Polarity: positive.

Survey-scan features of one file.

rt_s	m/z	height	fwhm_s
153	121.083	1.3e2	2
154	167.091	1.7e2	3
154	121.086	1.1e2	5
157	368.094	9.8e1	3
159	203.139	7.4e1	2
164	219.132	1.8e2	3
172	233.150	8.3e1	2
176	342.211	9.7e1	3
176	319.132	7.1e1	3
176	474.167	5.2e2	3
183	298.097	1.0e2	3
184	501.117	2.5e2	3
187	229.155	8.6e1	7
189	448.187	7.2e2	3
190	449.198	1.4e2	4
192	189.071	1.7e2	2
192	206.099	8.0e1	2
193	205.095	3.0e2	4
193	593.190	1.4e2	2
194	307.167	1.4e2	4
196	561.236	1.5e2	3
197	158.961	8.2e1	67
198	359.227	7.8e1	4
198	338.087	1.6e2	3
201	757.204	1.3e2	3
201	231.167	2.0e2	4
209	787.215	1.5e2	3
211	611.153	1.1e2	3
213	702.196	1.4e2	3
214	347.128	1.4e2	3
214	163.095	1.0e2	2
216	407.060	8.1e1	3
216	436.168	1.1e2	6
216	131.069	8.3e1	3
217	581.142	1.9e2	3
218	438.187	8.9e1	4
219	177.053	1.2e2	4
224	581.140	1.2e3	3
225	158.961	8.6e1	25
227	595.150	1.8e2	6
228	581.110	7.0e3	4
228	582.143	3.6e3	6
228	1741.412	3.0e2	3
228	1161.272	2.9e2	4
228	563.132	2.3e2	4
228	1214.188	1.1e2	6
228	564.128	8.9e1	4
229	580.131	2.6e2	6
229	579.126	1.9e2	6
229	293.115	9.1e1	2
229	613.132	2.0e2	6
231	607.595	7.9e1	3
232	245.183	1.4e2	3
234	565.147	2.0e2	2
235	665.064	1.2e2	3
235	209.151	9.4e1	4
236	612.152	5.8e3	4
236	1221.295	6.9e2	3
236	449.101	6.6e2	3
236	1831.442	3.3e2	3
236	611.737	2.7e2	2
236	1274.205	1.4e2	3
236	627.145	1.0e2	3
236	447.088	9.9e1	3
237	609.135	3.4e2	4
237	610.143	3.6e2	5
237	515.135	9.0e1	2
238	643.143	1.8e2	6
238	665.072	1.3e2	3
239	757.206	1.4e2	3
239	727.200	1.3e2	3
239	291.170	1.2e2	2
239	422.152	9.3e1	3
240	565.144	1.5e3	3
241	581.141	3.8e2	3
242	337.050	5.8e2	5
242	209.152	9.0e1	2
242	355.065	8.7e1	6
243	652.801	1.3e2	3
244	245.185	1.5e2	3
244	547.134	4.0e2	4
244	1183.205	1.3e2	2
244	587.133	7.1e1	7
245	565.111	6.7e3	4
245	566.148	3.7e3	5
245	1129.287	2.7e2	4
245	1693.422	2.1e2	4
246	611.157	1.4e2	5
246	787.214	1.1e2	4
246	956.114	9.8e1	5
246	340.068	6.5e2	3
246	957.118	1.0e2	4
246	730.036	9.2e1	3
246	731.047	7.1e1	3
248	448.096	1.8e2	4
248	449.086	3.3e3	2
248	450.104	1.0e3	3
248	431.091	1.4e2	4
249	447.083	7.2e1	2
250	773.181	4.2e3	3
250	805.165	1.3e2	3
250	771.163	1.3e2	4
250	625.128	7.7e1	4
252	551.133	1.0e2	4
253	159.103	7.5e1	3
254	595.156	1.2e3	4
254	655.179	1.9e2	3
254	493.129	1.4e2	3
256	236.177	5.0e2	4
257	649.075	1.6e2	5
258	596.158	5.2e3	4
258	595.735	3.0e2	3
258	595.852	2.2e2	2
258	1783.457	1.3e2	3
258	1189.300	1.0e2	3
258	596.399	7.3e1	5
258	433.106	8.0e2	4
258	1242.224	1.9e2	4
258	1244.240	8.8e1	4
259	648.068	2.0e2	7
260	617.143	7.8e1	4
261	480.215	5.5e2	3
261	339.074	7.4e1	3
261	338.083	7.1e1	3
261	815.211	7.7e2	3
261	817.213	1.1e2	3
261	579.170	1.0e2	4
264	757.182	5.4e3	4
264	179.069	1.6e2	3
264	197.082	7.9e1	3
264	105.033	7.5e1	2
264	757.188	4.3e3	4
264	565.145	4.9e2	4
265	787.194	6.0e3	4
265	679.080	1.0e2	4
266	625.125	9.0e3	2
266	626.170	5.0e3	4
266	463.117	3.7e2	3
266	482.232	2.8e2	3
266	1302.243	1.0e2	4
266	819.185	8.4e1	5
266	626.751	7.8e1	4
266	647.146	7.2e1	6
267	678.081	1.6e2	4
268	535.136	6.8e2	3
268	480.217	4.5e2	3
269	737.071	8.9e1	4
272	653.125	5.7e2	3
272	596.159	1.5e2	6
272	801.210	7.9e1	4
272	683.134	4.2e3	3
272	715.126	2.8e2	3
272	682.129	1.8e2	3
272	1365.267	1.5e2	3
272	579.161	1.3e2	4
273	279.170	7.5e1	3
274	433.104	1.1e3	4
275	609.169	7.1e1	3
276	757.187	3.8e3	3
276	787.195	2.5e3	3
276	755.173	9.2e1	4
276	756.179	8.6e1	2
277	819.186	9.0e1	3
277	370.243	1.1e2	4
278	347.165	1.1e2	3
278	581.142	8.1e1	2
279	639.147	4.7e2	3
280	669.151	5.7e3	3
280	503.182	8.2e2	3
280	339.067	3.5e2	4
280	341.137	1.8e2	3
280	701.145	1.7e2	3
280	323.125	1.6e2	4
280	311.126	2.4e2	4
280	1337.301	2.1e2	3
280	758.191	1.6e2	4
280	538.219	1.1e2	3
280	520.188	7.9e1	4
282	147.045	1.1e2	4
282	625.170	7.1e1	4
284	463.117	8.2e2	3
285	449.101	9.7e2	4
286	339.071	1.9e2	4
287	479.113	3.9e2	3
288	321.058	2.7e2	3
288	577.150	7.5e1	7
291	802.216	3.7e3	4
291	855.128	8.0e1	4
292	741.191	3.4e3	4
292	744.211	1.0e2	3
293	177.055	1.1e2	4
293	771.179	1.1e4	2
293	772.204	4.7e3	4
293	825.116	9.5e1	3
294	824.114	9.7e1	3
294	793.175	7.1e1	5
294	825.128	9.6e1	5
295	655.177	5.5e2	3
296	509.123	1.1e2	4
296	385.127	7.8e1	4
